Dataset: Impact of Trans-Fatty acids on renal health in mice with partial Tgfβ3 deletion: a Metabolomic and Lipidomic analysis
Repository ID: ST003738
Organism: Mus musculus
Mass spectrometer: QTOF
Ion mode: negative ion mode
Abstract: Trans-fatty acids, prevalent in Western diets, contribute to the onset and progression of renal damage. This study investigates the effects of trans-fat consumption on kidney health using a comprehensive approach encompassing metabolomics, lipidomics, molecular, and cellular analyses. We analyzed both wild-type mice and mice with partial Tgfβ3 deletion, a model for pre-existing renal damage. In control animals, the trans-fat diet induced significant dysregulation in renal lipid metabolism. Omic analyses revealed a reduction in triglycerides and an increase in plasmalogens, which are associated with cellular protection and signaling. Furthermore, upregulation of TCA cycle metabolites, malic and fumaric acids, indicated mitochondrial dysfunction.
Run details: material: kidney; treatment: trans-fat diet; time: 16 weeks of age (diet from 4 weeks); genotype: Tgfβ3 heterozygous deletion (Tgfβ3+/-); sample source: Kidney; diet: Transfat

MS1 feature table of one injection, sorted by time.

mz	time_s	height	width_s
806.982	1628	8.8e2	13
1050.937	1632	1.0e3	13
225.898	1632	9.6e2	116
123.005	1633	9.9e2	48
262.911	1633	9.7e2	37
204.956	1634	1.2e3	22
143.937	1636	1.2e3	104
305.919	1637	9.3e2	14
176.909	1639	1.3e3	290
163.925	1639	1.1e3	482
151.896	1640	1.1e3	49
1024.929	1640	8.9e2	9
438.969	1640	8.8e2	16
180.913	1641	1.3e3	7
134.988	1643	1.0e3	77
374.954	1644	9.2e2	24
330.897	1646	1.1e3	157
131.951	1647	2.2e3	586
384.863	1647	9.0e2	20
134.961	1649	9.2e2	12
1024.970	1649	9.1e2	8
93.035	1650	8.8e2	6
180.912	1651	1.7e3	9
157.931	1651	9.5e2	37
129.937	1652	1.1e3	139
219.967	1652	1.0e3	9
228.964	1652	9.5e2	51
507.874	1653	9.5e2	99
236.928	1654	1.1e3	18
1065.991	1654	1.0e3	84
290.937	1654	9.6e2	17
888.936	1655	3.2e3	407
178.992	1655	1.0e3	37
560.977	1655	9.0e2	27
1138.920	1655	8.9e2	43
188.946	1656	1.2e3	14
792.953	1656	1.0e3	326
104.996	1656	9.4e2	46
660.969	1657	8.9e2	20
160.977	1659	2.5e3	52
365.889	1659	1.3e3	439
786.839	1659	9.8e2	377
892.945	1659	8.8e2	53
204.982	1660	2.9e3	722
806.975	1660	9.9e2	25
1024.939	1660	9.4e2	53
374.954	1661	1.1e3	16
93.035	1661	9.1e2	30
290.934	1662	9.7e2	17
137.900	1663	1.2e3	367
151.897	1663	1.0e3	20
139.891	1664	1.2e3	249
61.989	1665	1.9e3	103
217.952	1665	9.4e2	8
105.014	1666	1.1e3	18
538.961	1667	1.9e3	412
236.929	1667	1.0e3	36
560.977	1667	8.7e2	38
163.978	1668	1.0e3	28
263.869	1668	9.0e2	17
510.981	1668	8.7e2	9
118.943	1671	1.0e3	6
152.902	1671	9.6e2	6
411.880	1671	8.6e2	39
275.904	1672	1.4e3	525
278.911	1672	9.3e2	39
734.824	1672	8.9e2	80
204.956	1673	1.4e3	25
146.961	1674	2.3e3	8
263.872	1674	8.8e2	4
322.890	1675	1.4e3	31
512.970	1675	9.3e2	16
726.964	1675	8.9e2	86
86.954	1676	1.3e3	530
165.979	1676	1.1e3	53
788.943	1677	3.2e3	510
488.830	1677	1.2e3	359
839.942	1677	1.0e3	107
430.928	1678	1.0e3	60
180.914	1679	1.4e3	40
123.005	1679	1.1e3	50
228.964	1679	8.7e2	20
94.919	1681	1.2e3	93
152.901	1681	1.1e3	12
308.909	1681	9.0e2	19
202.941	1682	1.8e3	49
264.999	1682	1.0e3	28
263.869	1682	1.0e3	19
114.949	1682	9.6e2	25
154.991	1683	1.2e3	25
248.904	1683	9.5e2	8
134.961	1684	8.8e2	21
150.962	1684	8.8e2	6
473.285	1685	9.2e2	104
421.842	1686	9.7e2	14
89.025	1686	9.2e2	14
136.921	1687	1.2e3	13
163.978	1687	1.1e3	4
170.871	1687	1.0e3	177
188.933	1688	9.4e2	5
